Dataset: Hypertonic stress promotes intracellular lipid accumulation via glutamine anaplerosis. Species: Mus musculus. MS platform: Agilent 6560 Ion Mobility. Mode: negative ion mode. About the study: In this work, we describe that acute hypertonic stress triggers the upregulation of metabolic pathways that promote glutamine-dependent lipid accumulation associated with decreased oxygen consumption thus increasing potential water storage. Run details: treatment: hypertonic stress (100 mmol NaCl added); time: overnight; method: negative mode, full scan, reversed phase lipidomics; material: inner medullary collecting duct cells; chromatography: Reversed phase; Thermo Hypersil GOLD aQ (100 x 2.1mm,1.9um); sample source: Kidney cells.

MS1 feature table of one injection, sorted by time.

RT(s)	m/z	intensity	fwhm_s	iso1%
659	327.0021	1.0e4	72	-
659	821.0476	9.4e3	318	-
659	779.0449	8.9e3	320	-
659	885.0534	8.5e3	242	-
659	899.0550	8.1e3	320	-
659	774.5216	7.8e3	15	-
659	883.0530	7.7e3	323	-
659	261.0011	7.7e3	11	-
660	455.0153	1.4e4	333	-
660	301.0048	1.4e4	324	-
660	363.0089	1.3e4	329	-
660	280.9990	1.3e4	26	-
660	437.0171	1.3e4	334	-
660	473.0150	1.2e4	222	-
660	395.0112	1.2e4	102	-
660	651.0330	1.1e4	182	-
660	427.0150	1.1e4	323	-
660	361.0089	1.1e4	63	-
660	583.0281	1.1e4	102	-
660	597.0278	1.1e4	241	-
660	393.0105	1.1e4	211	-
660	591.0291	1.1e4	319	-
660	457.0167	1.1e4	87	-
660	244.9952	1.0e4	15	-
660	525.0240	1.0e4	251	-
660	755.0419	1.0e4	255	-
660	734.4802	9.4e3	6	-
660	843.0501	8.7e3	167	-
661	529.0240	1.2e4	337	-
661	379.0079	1.2e4	26	-
661	463.0171	1.2e4	93	-
661	417.0124	1.2e4	338	-
661	443.0152	1.2e4	17	-
661	285.0006	1.2e4	212	-
661	601.0290	1.1e4	330	-
661	511.0231	1.1e4	138	-
661	711.0377	9.6e3	325	-
661	313.0037	9.6e3	14	-
661	409.0080	9.6e3	28	-
661	219.0037	9.0e3	61	-
661	267.0057	8.3e3	9	-
661	841.0496	8.3e3	93	-
662	579.0268	1.3e4	325	-
662	389.0095	1.1e4	318	-
662	343.0054	1.1e4	198	-
662	425.0133	1.0e4	213	-
662	671.0365	1.0e4	325	-
662	745.0405	1.0e4	308	-
662	251.0020	9.9e3	30	-
662	575.0281	9.8e3	287	-
662	216.9908	9.5e3	29	-
663	653.0342	9.3e3	15	-
663	757.0414	8.5e3	14	-
664	625.0319	1.0e4	333	-
665	739.0412	9.8e3	332	-
665	857.0511	8.1e3	40	-
667	512.3960	2.5e4	6	-
667	511.3980	1.4e4	11	-
667	509.4192	1.2e4	9	-
668	139.0067	2.5e4	13	-
668	609.5448	2.3e4	13	48
668	538.3940	2.0e4	6	-
668	663.5830	1.9e4	9	-
668	495.4412	1.6e4	15	-
668	692.4633	1.6e4	7	-
668	431.2271	1.5e4	11	-
668	639.5544	1.4e4	10	-
668	523.4714	1.4e4	12	-
668	539.3946	1.3e4	7	-
668	551.4666	1.3e4	11	-
668	553.4452	1.3e4	8	-
668	341.2320	1.2e4	10	-
668	313.2379	1.2e4	10	-
668	693.4672	1.2e4	9	-
668	581.5450	1.2e4	9	-
668	680.5860	1.2e4	7	-
668	567.4605	1.2e4	9	-
668	299.2217	1.2e4	8	-
668	610.3048	1.1e4	8	-
668	425.3257	1.1e4	8	-
668	525.4130	1.1e4	8	-
668	327.2168	1.1e4	8	-
668	699.3755	1.1e4	6	-
668	568.2623	1.0e4	4	-
668	508.4810	1.0e4	9	-
669	864.5951	2.4e4	5	-
669	593.5132	2.2e4	11	-
669	717.4706	2.0e4	9	-
669	489.2713	2.0e4	11	-
669	869.5183	1.9e4	9	60
669	709.5937	1.8e4	12	59
669	681.5860	1.7e4	10	-
669	459.2275	1.7e4	14	-
669	265.1476	1.6e4	9	-
669	129.0554	1.6e4	8	-
669	780.5173	1.6e4	7	-
669	823.6603	1.5e4	10	-
669	723.6091	1.5e4	10	-
669	563.3050	1.4e4	7	-
669	491.2789	1.4e4	4	-
669	579.5325	1.4e4	10	-
669	591.3365	1.4e4	7	-
669	273.1336	1.3e4	12	-
669	403.1964	1.3e4	11	-
669	579.4969	1.3e4	10	-
669	539.4664	1.2e4	10	-
669	453.3942	1.2e4	11	-
669	657.3482	1.2e4	7	-
669	383.2788	1.2e4	10	-
669	475.2553	1.2e4	10	-
669	345.1550	1.2e4	10	-
669	661.5737	1.2e4	7	-
669	459.2553	1.2e4	9	-
669	599.3158	1.2e4	7	-
669	489.2311	1.1e4	7	-
669	467.4089	1.1e4	8	-
669	713.3810	1.1e4	7	-
669	359.1698	1.1e4	7	-
669	644.3178	1.1e4	4	-
669	591.5339	1.1e4	7	-
669	697.3730	1.1e4	5	-
669	569.3007	1.1e4	5	-
669	315.1442	1.1e4	8	-
669	653.3307	1.1e4	7	-
669	567.4967	1.1e4	11	-
669	629.3235	1.0e4	7	-
669	666.3308	1.0e4	7	-
669	521.2548	1.0e4	7	-
669	833.6877	9.8e3	6	-
669	552.2659	9.6e3	5	-
670	705.4693	2.4e4	7	-
670	185.0813	2.3e4	10	-
670	808.5421	2.2e4	9	69
670	813.4827	2.1e4	10	-
670	231.0870	2.1e4	12	-
670	793.4818	2.0e4	6	-
670	807.5231	1.9e4	7	-
670	581.5130	1.9e4	11	-
670	737.6227	1.9e4	11	58
670	735.6122	1.9e4	10	52
670	127.0398	1.8e4	10	-
670	806.5214	1.7e4	5	-
670	609.4989	1.7e4	9	-
670	810.5527	1.6e4	8	-
670	793.6558	1.6e4	10	63
670	705.3437	1.5e4	5	63
670	585.3071	1.5e4	9	-
670	545.2804	1.5e4	8	-
670	547.3110	1.5e4	8	-
670	563.2318	1.5e4	5	-
670	809.6601	1.4e4	8	-
670	753.6191	1.4e4	9	-
670	601.3120	1.4e4	7	-
670	609.3379	1.4e4	6	-
670	581.3116	1.4e4	9	-
670	659.3415	1.3e4	7	-
670	565.3043	1.3e4	7	-
670	673.3518	1.3e4	7	-
670	533.2943	1.3e4	7	-
670	445.2425	1.3e4	11	-
670	575.2915	1.3e4	8	-
670	792.5519	1.3e4	6	-
670	503.2841	1.3e4	9	-
670	607.3141	1.3e4	6	-
670	447.2219	1.3e4	10	-
670	603.3116	1.3e4	8	-
670	559.2745	1.2e4	8	-
670	623.3392	1.2e4	6	-
670	645.3257	1.2e4	7	-
670	355.2845	1.2e4	17	-
670	625.3381	1.2e4	7	-
670	503.2448	1.2e4	7	-
670	677.3596	1.2e4	6	-
670	687.3498	1.2e4	7	-
670	449.2381	1.2e4	8	-
670	725.5837	1.2e4	7	-
670	597.3070	1.2e4	8	-
670	865.6930	1.2e4	8	-
670	679.3612	1.2e4	6	-
670	519.2787	1.2e4	7	-
670	169.0864	1.2e4	5	-
670	583.3098	1.2e4	6	-
670	793.5534	1.2e4	4	-
670	527.2771	1.2e4	8	-
670	742.5349	1.2e4	4	-
670	639.3414	1.1e4	9	-
670	517.2990	1.1e4	8	-
670	561.3235	1.1e4	9	-
670	693.3536	1.1e4	4	-
670	830.4723	1.1e4	5	-
670	429.2108	1.1e4	6	-
670	201.0767	1.1e4	5	-
670	707.3590	1.1e4	6	-
670	339.1990	1.1e4	8	-
670	433.2429	1.1e4	11	-
670	570.2804	1.1e4	7	-
670	575.3439	1.1e4	7	-
670	547.2629	1.1e4	8	-
670	589.3561	1.1e4	6	-
670	571.2955	1.1e4	8	-
